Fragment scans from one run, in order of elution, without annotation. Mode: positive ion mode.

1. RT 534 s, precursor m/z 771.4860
S, >30%: 771.487
W, <5%: 184.074; 287.143; 627.520; 628.537; 685.384; 699.382; 767.525; 768.532; 769.530

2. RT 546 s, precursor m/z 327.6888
S, >30%: 291.165; 327.690
M, 5-30%: 104.106; 131.008; 167.046; 184.074; 270.292; 299.675; 300.176; 317.709

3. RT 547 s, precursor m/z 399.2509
S, >30%: 337.208; 399.248
M, 5-30%: 119.084; 133.067; 184.073; 284.162; 331.217; 338.208; 355.204; 397.228

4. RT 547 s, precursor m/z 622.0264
S, >30%: 622.024
M, 5-30%: 184.075; 283.015; 337.204; 393.967; 540.005; 574.896
W, <5%: 289.045; 457.991; 492.670

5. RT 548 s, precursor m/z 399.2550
S, >30%: 337.204; 338.208; 399.254
M, 5-30%: 129.090; 135.080; 271.150; 319.193; 339.228; 397.253; 397.290

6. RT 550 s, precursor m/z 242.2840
S, >30%: 200.200; 242.287
M, 5-30%: 182.185; 189.054
W, <5%: 97.098; 122.103; 184.946; 185.117; 202.064; 223.046

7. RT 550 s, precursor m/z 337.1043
S, >30%: 337.101
M, 5-30%: 150.993; 161.137; 246.230; 251.230; 263.230; 303.240; 307.156; 308.681; 325.688

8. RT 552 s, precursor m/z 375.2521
S, >30%: 375.248
M, 5-30%: 111.113; 159.043; 184.129; 268.057; 329.059; 333.168; 343.139; 350.164; 352.660

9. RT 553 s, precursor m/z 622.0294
S, >30%: 622.030
M, 5-30%: 184.073; 270.313; 540.003
W, <5%: 245.936; 285.957; 393.957; 414.367; 455.991; 619.369

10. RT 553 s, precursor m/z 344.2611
S, >30%: 283.264; 344.263
M, 5-30%: 83.084; 163.077; 240.270; 298.257; 299.262; 330.241; 342.229; 342.334

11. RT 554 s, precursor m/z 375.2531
S, >30%: 375.251
M, 5-30%: 106.017; 130.998; 194.095; 237.031; 246.918; 327.077; 330.986; 355.282; 373.350

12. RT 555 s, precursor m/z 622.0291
S, >30%: 622.030
M, 5-30%: 184.075
W, <5%: 136.070; 290.928; 327.681; 331.953; 477.991; 479.089; 540.009; 619.394

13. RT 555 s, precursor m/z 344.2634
S, >30%: 344.263
M, 5-30%: 240.268; 283.256; 298.258; 342.256; 342.283; 342.342
W, <5%: 195.153; 241.274; 327.232

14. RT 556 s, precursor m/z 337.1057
S, >30%: 337.109
M, 5-30%: 83.087; 109.100; 135.116; 233.068; 300.015; 309.219; 321.131; 335.214
W, <5%: 184.993

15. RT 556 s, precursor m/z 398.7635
S, >30%: 337.207; 356.221
M, 5-30%: 86.094; 223.101; 283.243; 319.194; 338.210; 339.224; 355.221; 379.260

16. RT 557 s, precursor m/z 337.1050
S, >30%: 337.104
M, 5-30%: 151.041; 161.081; 167.024; 207.020; 225.046; 272.020; 273.956; 312.954; 335.255

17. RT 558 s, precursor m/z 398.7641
S, >30%: 86.096; 337.206
M, 5-30%: 163.016; 246.926; 318.959; 319.197; 338.206; 355.213; 396.416; 398.768

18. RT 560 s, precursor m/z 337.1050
S, >30%: 337.107
M, 5-30%: 125.020; 139.102; 219.045; 258.117; 266.953; 315.164; 332.240; 335.134; 335.204

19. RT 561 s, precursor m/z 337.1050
S, >30%: 337.106
M, 5-30%: 245.979; 271.149; 277.225; 281.098; 313.232; 318.249; 335.223; 335.304
W, <5%: 109.102

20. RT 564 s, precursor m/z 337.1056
S, >30%: 337.106
M, 5-30%: 109.087; 169.032; 171.100; 229.201; 253.980; 261.060; 262.994; 273.157; 321.269

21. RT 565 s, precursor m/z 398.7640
S, >30%: 337.208
M, 5-30%: 162.024; 173.134; 184.073; 185.047; 185.089; 312.207; 331.218; 338.214; 339.227

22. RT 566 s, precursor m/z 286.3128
S, >30%: 286.310
M, 5-30%: 85.102; 86.098; 144.009; 219.209; 220.862; 223.168; 239.251; 254.126; 264.121

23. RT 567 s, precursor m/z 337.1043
S, >30%: 337.107
M, 5-30%: 138.099; 151.097; 156.067; 166.058; 177.121; 275.075; 294.122; 330.880; 332.230

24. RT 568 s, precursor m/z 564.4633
S, >30%: 564.461
M, 5-30%: 270.277; 321.209; 382.262; 562.453
W, <5%: 133.067; 184.069; 247.140; 282.280; 546.463

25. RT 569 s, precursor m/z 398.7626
S, >30%: 163.012; 337.203; 338.209; 398.759
M, 5-30%: 86.095; 185.135; 189.046; 256.150; 277.237; 331.222

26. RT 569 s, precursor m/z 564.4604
S, >30%: 564.460
M, 5-30%: 184.072; 221.124; 270.279; 321.203; 337.212; 477.246; 562.437
W, <5%: 175.116; 329.200

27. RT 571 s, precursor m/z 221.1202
S, >30%: 221.119
M, 5-30%: 130.045; 131.001; 148.904; 149.009; 167.021; 175.091; 193.109; 201.046; 212.112

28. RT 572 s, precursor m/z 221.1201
S, >30%: 221.120
M, 5-30%: 105.070; 131.002; 149.014; 154.081; 165.072; 166.994; 184.082; 194.047; 211.115

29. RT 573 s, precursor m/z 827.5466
S, >30%: 184.074; 425.267; 426.270
M, 5-30%: 427.278
W, <5%: 169.030; 204.088; 422.262; 422.766; 435.197; 622.978

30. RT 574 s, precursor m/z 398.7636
S, >30%: 337.205; 398.764
M, 5-30%: 128.065; 149.009; 184.071; 184.112; 319.198; 331.217; 355.219; 379.292

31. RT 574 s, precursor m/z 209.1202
S, >30%: 149.012; 209.120
M, 5-30%: 95.088; 125.982; 131.004; 133.100; 143.088; 160.917; 169.068; 190.108

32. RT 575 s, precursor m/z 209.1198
S, >30%: 209.122
M, 5-30%: 93.069; 119.087; 131.001; 134.108; 149.011; 167.023; 175.793; 181.105; 200.111

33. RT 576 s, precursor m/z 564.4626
S, >30%: 564.465
M, 5-30%: 270.279; 321.205
W, <5%: 137.096; 184.077; 265.144; 271.280; 322.209; 382.254; 398.265

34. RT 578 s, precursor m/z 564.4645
S, >30%: 564.464
M, 5-30%: 209.121; 270.280; 321.208; 374.260; 386.261; 386.760
W, <5%: 337.205; 384.243; 387.264

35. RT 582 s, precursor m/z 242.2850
S, >30%: 242.287
M, 5-30%: 93.069; 97.027; 121.097; 130.999; 153.092; 163.987; 189.058; 222.104; 224.988

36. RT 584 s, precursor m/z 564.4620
S, >30%: 270.280; 564.461
M, 5-30%: 321.206
W, <5%: 137.096; 175.112; 221.116; 265.144; 270.240; 271.284; 322.213

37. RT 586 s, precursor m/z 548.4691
S, >30%: 548.469
M, 5-30%: 119.082; 184.072; 203.142; 219.175; 220.179; 270.277; 479.348
W, <5%: 305.211; 411.769

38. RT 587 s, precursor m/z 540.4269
S, >30%: 270.281; 540.427
M, 5-30%: 169.086
W, <5%: 140.069; 197.079; 271.281; 288.289; 297.169; 337.202; 398.762

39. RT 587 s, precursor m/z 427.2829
S, >30%: 427.282
M, 5-30%: 222.094
W, <5%: 95.089; 119.087; 171.082; 274.840; 336.325; 377.987; 393.208; 425.323

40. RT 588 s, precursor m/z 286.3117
S, >30%: 284.329; 286.308
M, 5-30%: 109.101; 144.140; 145.069; 171.014; 183.117; 232.098; 268.300; 281.901

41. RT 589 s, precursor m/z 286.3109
S, >30%: 284.329; 286.309
M, 5-30%: 85.102; 98.974; 123.115; 138.136; 165.849; 172.909; 185.133; 220.871

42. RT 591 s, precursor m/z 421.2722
S, >30%: 155.012
M, 5-30%: 86.102; 119.083; 184.073; 267.269; 339.217; 356.192; 379.090; 400.760; 421.268

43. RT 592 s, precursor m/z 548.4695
S, >30%: 219.175; 548.468
M, 5-30%: 270.279
W, <5%: 88.075; 127.035; 184.074; 203.142; 220.175; 271.286; 305.216

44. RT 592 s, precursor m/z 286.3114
S, >30%: 284.332; 286.311
M, 5-30%: 85.100; 91.055; 95.082; 139.114; 211.085; 216.886; 267.087; 284.299

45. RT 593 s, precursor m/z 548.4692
S, >30%: 219.175; 548.469
M, 5-30%: 203.144; 220.179; 270.282; 271.283
W, <5%: 221.181; 288.291; 337.203; 406.750

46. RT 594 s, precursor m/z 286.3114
S, >30%: 286.311
M, 5-30%: 104.109; 115.965; 129.092; 177.010; 203.144; 229.900; 230.961; 282.176; 284.329

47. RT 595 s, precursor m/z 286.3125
S, >30%: 286.312
M, 5-30%: 85.103; 104.056; 185.922; 210.884; 235.223; 238.876; 254.236; 265.113; 284.329

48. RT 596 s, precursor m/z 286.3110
S, >30%: 284.331; 286.308
M, 5-30%: 80.948; 85.101; 106.083; 156.000; 246.991; 256.149; 263.147; 278.813

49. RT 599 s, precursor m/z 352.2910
S, >30%: 184.076; 264.268; 265.275; 343.285
M, 5-30%: 185.077; 189.010; 203.014; 329.158; 331.161; 331.300

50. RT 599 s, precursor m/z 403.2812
S, >30%: 403.282
M, 5-30%: 161.925; 184.075; 298.260; 331.265; 380.753; 389.759; 401.233; 401.289; 401.764

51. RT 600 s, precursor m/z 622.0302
S, >30%: 622.029
M, 5-30%: 274.933; 367.194; 371.269; 540.002; 619.370
W, <5%: 288.933; 291.936; 333.940; 477.987

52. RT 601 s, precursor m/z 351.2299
S, >30%: 184.075; 264.268; 351.232
M, 5-30%: 85.107; 90.053; 265.277; 313.207; 331.225; 343.291; 349.215

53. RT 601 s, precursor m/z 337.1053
S, >30%: 337.103
M, 5-30%: 89.060; 123.010; 125.132; 183.067; 278.952; 307.227; 312.191; 318.705; 322.009

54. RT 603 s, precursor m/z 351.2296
S, >30%: 184.075; 351.230
M, 5-30%: 264.266; 308.193; 331.213; 332.218; 343.287; 349.224
W, <5%: 91.053; 343.792

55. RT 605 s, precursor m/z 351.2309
S, >30%: 184.074; 264.268; 351.231
M, 5-30%: 239.235; 265.275; 313.204; 314.227; 343.288; 343.790; 349.238

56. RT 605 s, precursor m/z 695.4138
S, >30%: 695.413
M, 5-30%: 184.073; 367.195; 368.198; 535.382; 641.337
W, <5%: 363.771; 371.269; 692.452; 693.411

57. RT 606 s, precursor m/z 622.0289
S, >30%: 622.034
M, 5-30%: 184.073; 247.931; 289.949; 367.198; 371.966; 475.987; 540.002
W, <5%: 457.807; 558.014

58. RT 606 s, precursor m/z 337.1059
S, >30%: 337.104
M, 5-30%: 83.084; 89.062; 177.166; 196.864; 211.148; 239.077; 281.104; 291.838; 335.186

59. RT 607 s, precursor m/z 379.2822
S, >30%: 379.285
M, 5-30%: 309.212; 376.781; 377.283
W, <5%: 147.120; 165.024; 241.214; 248.979; 257.109; 334.855

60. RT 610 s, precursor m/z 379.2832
S, >30%: 379.285
M, 5-30%: 81.073; 120.024; 135.118; 270.081; 290.253; 339.228; 367.164; 377.222; 377.278

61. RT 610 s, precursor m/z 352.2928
S, >30%: 184.075; 264.270
M, 5-30%: 124.999; 185.082; 186.107; 256.270; 257.264; 265.266; 343.288; 343.790

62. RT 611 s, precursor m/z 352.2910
S, >30%: 184.072; 264.271
M, 5-30%: 86.096; 124.998; 256.266; 264.219; 265.273; 308.258; 331.302; 343.285

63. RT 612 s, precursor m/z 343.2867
S, >30%: 184.071; 264.274
M, 5-30%: 86.094; 91.046; 109.100; 185.090; 264.224; 265.263; 299.187; 341.311

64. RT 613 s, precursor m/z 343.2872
S, >30%: 184.074; 264.269
M, 5-30%: 124.999; 265.267; 268.057; 337.206; 341.191; 341.237; 341.265; 343.291

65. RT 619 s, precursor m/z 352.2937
S, >30%: 184.074; 264.268
M, 5-30%: 125.000; 185.077; 265.279; 313.296; 343.289; 343.793; 350.267
W, <5%: 264.232

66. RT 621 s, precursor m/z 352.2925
S, >30%: 184.074; 264.270
M, 5-30%: 256.260; 265.272; 331.299; 343.287; 343.786; 344.289
W, <5%: 124.997; 265.237

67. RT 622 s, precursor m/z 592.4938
S, >30%: 592.495
M, 5-30%: 298.314; 321.206
W, <5%: 175.114; 237.161; 265.146; 299.316; 382.262; 589.554; 590.479

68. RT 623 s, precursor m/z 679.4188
S, >30%: 679.419
M, 5-30%: 184.074
W, <5%: 125.000; 150.113; 185.075; 219.175; 220.179; 323.188; 324.195; 677.407

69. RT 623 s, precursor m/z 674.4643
S, >30%: 184.072; 219.175; 267.124; 323.186; 415.182; 545.310
M, 5-30%: 163.113; 527.305; 601.372; 674.464

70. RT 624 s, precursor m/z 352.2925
S, >30%: 184.074; 264.271
M, 5-30%: 82.066; 124.998; 256.260; 265.273; 343.287
W, <5%: 77.006; 85.105; 340.991

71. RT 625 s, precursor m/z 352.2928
S, >30%: 184.074; 264.271
M, 5-30%: 125.002; 185.077; 256.256; 265.272; 343.286; 343.788
W, <5%: 117.072; 266.278

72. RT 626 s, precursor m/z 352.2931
S, >30%: 184.074; 264.269; 343.287
M, 5-30%: 125.000; 265.273; 331.304; 343.787
W, <5%: 219.215; 239.234; 313.288

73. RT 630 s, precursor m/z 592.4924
S, >30%: 592.494
M, 5-30%: 298.313; 299.314; 321.207
W, <5%: 117.089; 175.116; 265.145; 316.326; 322.207; 574.485

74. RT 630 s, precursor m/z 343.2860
S, >30%: 184.071; 264.267; 265.266; 341.238
M, 5-30%: 95.085; 106.034; 125.001; 218.936; 224.174; 283.202

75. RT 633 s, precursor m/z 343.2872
S, >30%: 184.073
M, 5-30%: 125.001; 205.146; 249.259; 256.260; 264.266; 265.270; 266.269; 311.148; 343.290

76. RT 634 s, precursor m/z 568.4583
S, >30%: 298.312; 568.457
M, 5-30%: 169.086; 299.313
W, <5%: 184.072; 197.080; 310.314; 316.319; 565.565; 566.586

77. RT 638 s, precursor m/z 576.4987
S, >30%: 219.175; 576.498
M, 5-30%: 203.143; 220.176; 298.311; 299.315
W, <5%: 184.075; 221.182; 305.210; 316.326

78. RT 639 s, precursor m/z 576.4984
S, >30%: 219.176; 576.497
M, 5-30%: 220.177; 298.312
W, <5%: 184.069; 203.145; 299.312; 316.328; 371.278; 574.478

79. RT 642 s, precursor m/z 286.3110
S, >30%: 284.296; 286.313
M, 5-30%: 121.102; 149.055; 228.903; 234.888; 252.920; 262.174; 267.134; 268.289

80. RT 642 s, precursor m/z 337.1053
S, >30%: 337.106
M, 5-30%: 114.864; 165.166; 189.038; 250.070; 257.252; 313.212; 331.219; 335.212; 335.256

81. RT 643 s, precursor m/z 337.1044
S, >30%: 100.073; 128.104; 181.025; 245.055; 270.206; 289.214; 294.733; 295.234; 331.211; 335.201

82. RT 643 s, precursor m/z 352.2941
S, >30%: 184.074; 264.267
M, 5-30%: 185.071; 265.268; 279.165; 331.297; 332.304; 343.278
W, <5%: 81.071; 186.069

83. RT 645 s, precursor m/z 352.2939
S, >30%: 184.074; 264.269
M, 5-30%: 86.098; 125.001; 256.265; 266.274; 331.273; 331.303; 343.279; 343.782

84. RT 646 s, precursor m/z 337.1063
S, >30%: 337.105
M, 5-30%: 82.028; 118.085; 139.055; 151.093; 182.912; 222.887; 270.207; 272.831; 335.332

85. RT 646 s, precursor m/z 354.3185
S, >30%: 184.073; 264.267
M, 5-30%: 125.001; 265.274; 331.300; 332.312; 333.302; 343.284; 349.315; 354.317

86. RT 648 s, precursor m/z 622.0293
S, >30%: 622.028
M, 5-30%: 117.094; 175.133; 184.076; 413.978; 477.984; 540.005; 619.349
W, <5%: 135.098; 234.181

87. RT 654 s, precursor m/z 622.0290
S, >30%: 622.028
M, 5-30%: 184.072; 233.176; 393.980; 413.988; 620.528
W, <5%: 245.943; 475.998; 619.351; 620.468

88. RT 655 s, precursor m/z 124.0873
S, >30%: 124.087
M, 5-30%: 113.023

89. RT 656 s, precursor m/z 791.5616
S, >30%: 184.074
M, 5-30%: 185.077; 788.615; 791.562
W, <5%: 125.000; 186.078; 787.616; 787.675; 788.533; 789.620

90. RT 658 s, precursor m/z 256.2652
S, >30%: 256.265
M, 5-30%: 83.085
W, <5%: 81.066; 84.029; 189.981; 205.986; 223.899; 239.915; 240.931; 252.912

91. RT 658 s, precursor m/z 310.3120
S, >30%: 310.310
M, 5-30%: 97.064; 100.076; 100.109; 135.121; 155.142; 178.172; 218.868; 222.102; 268.258

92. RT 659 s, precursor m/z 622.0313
S, >30%: 622.031
M, 5-30%: 232.916; 477.988; 540.016; 619.359
W, <5%: 243.936; 264.269; 290.931; 292.232; 515.310

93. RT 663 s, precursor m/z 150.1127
S, >30%: 150.110
M, 5-30%: 132.108; 133.108
W, <5%: 116.973; 122.093

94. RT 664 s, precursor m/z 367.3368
S, >30%: 367.335
M, 5-30%: 81.068; 109.105; 119.086; 145.097; 147.118; 157.106; 184.073; 185.079; 191.181

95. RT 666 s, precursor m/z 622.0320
S, >30%: 622.028
M, 5-30%: 246.920; 264.275; 331.951; 540.004; 619.363
W, <5%: 85.032; 265.949; 573.356; 619.457

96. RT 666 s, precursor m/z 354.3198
S, >30%: 184.074; 264.270; 331.303; 354.318
M, 5-30%: 75.024; 256.265; 265.281; 313.297; 332.303; 343.283

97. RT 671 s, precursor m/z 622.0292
S, >30%: 622.030
M, 5-30%: 175.141; 619.362; 620.377; 620.409; 620.518
W, <5%: 184.076; 189.138; 456.009; 619.445

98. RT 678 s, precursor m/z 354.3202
S, >30%: 184.075; 264.269; 331.303; 332.306; 343.290; 354.323
M, 5-30%: 83.949; 117.072; 131.087; 313.289

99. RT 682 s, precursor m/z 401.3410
S, >30%: 401.342
M, 5-30%: 131.083; 143.083; 193.199; 199.163; 339.227; 370.762; 383.331; 390.265; 391.760

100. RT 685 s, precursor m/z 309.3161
S, >30%: 270.278; 309.318
M, 5-30%: 95.085; 109.103; 135.000; 163.072; 219.905; 235.243; 272.879; 307.152

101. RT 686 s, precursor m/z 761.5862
S, >30%: 184.074
M, 5-30%: 185.077; 758.567; 759.574; 761.588
W, <5%: 124.999; 757.556

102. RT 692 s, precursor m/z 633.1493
S, >30%: 633.148
M, 5-30%: 87.044; 200.123; 223.072; 225.044; 299.065; 357.068; 371.093; 372.104; 373.087

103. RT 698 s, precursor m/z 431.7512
S, >30%: 184.075; 185.079; 189.011; 385.167; 429.292
M, 5-30%: 154.999; 179.020; 364.695; 382.172; 387.170

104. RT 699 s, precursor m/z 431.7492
S, >30%: 163.018; 184.073; 186.986; 190.011; 215.037; 231.074; 429.268; 431.755
M, 5-30%: 201.022; 237.041

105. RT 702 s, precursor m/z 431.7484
S, >30%: 86.096; 169.016; 179.001; 180.971; 184.076; 189.004; 195.026; 382.173; 385.171; 429.278

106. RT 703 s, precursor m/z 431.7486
S, >30%: 125.001; 163.014; 184.075; 189.011; 382.172
M, 5-30%: 86.096; 168.996; 170.991; 275.054; 429.276

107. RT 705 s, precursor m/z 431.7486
S, >30%: 86.095; 109.099; 174.990; 179.012; 184.074; 189.001; 386.156; 393.375; 419.257; 429.286

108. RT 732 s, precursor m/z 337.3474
S, >30%: 337.347
M, 5-30%: 85.100; 109.099; 267.271; 335.318
W, <5%: 96.089; 135.116; 149.135; 179.085; 321.175

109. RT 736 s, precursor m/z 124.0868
S, >30%: 124.087
W, <5%: 115.961

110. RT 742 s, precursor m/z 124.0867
S, >30%: 123.054; 124.086
M, 5-30%: 123.092; 123.967; 124.054

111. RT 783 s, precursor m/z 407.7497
S, >30%: 131.001; 184.071; 337.168; 339.157
M, 5-30%: 146.996; 174.995; 185.006; 199.000; 267.072; 270.999

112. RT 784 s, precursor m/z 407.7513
S, >30%: 337.168
M, 5-30%: 86.094; 163.018; 189.005; 198.995; 218.030; 335.175; 338.172; 339.160; 407.749

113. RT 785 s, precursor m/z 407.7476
S, >30%: 131.001; 163.013; 174.989; 184.075; 337.166; 339.163; 407.744
M, 5-30%: 86.096; 125.001; 338.168

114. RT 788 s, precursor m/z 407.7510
S, >30%: 174.989; 184.073; 189.004; 337.165; 339.173; 407.751
M, 5-30%: 164.996; 258.005; 338.178; 357.195

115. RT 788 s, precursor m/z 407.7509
S, >30%: 337.166
M, 5-30%: 155.002; 163.017; 184.074; 189.001; 191.006; 339.169; 340.168; 359.192; 407.747

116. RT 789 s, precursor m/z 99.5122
S, >30%: 88.004; 89.000; 97.011; 98.009

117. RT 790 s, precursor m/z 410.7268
S, >30%: 86.094; 125.000; 150.981; 184.074; 189.007; 191.002; 338.169; 339.160; 340.214; 408.746

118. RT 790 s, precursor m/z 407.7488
S, >30%: 86.095; 163.013; 184.072; 337.165
M, 5-30%: 124.998; 174.987; 189.005; 205.019; 338.169; 339.173

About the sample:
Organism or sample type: Mus musculus
MS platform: Bruker impact HD (Q-TOF)
Sample: time: embryonic day 17.5; material: fetal liver
Dataset: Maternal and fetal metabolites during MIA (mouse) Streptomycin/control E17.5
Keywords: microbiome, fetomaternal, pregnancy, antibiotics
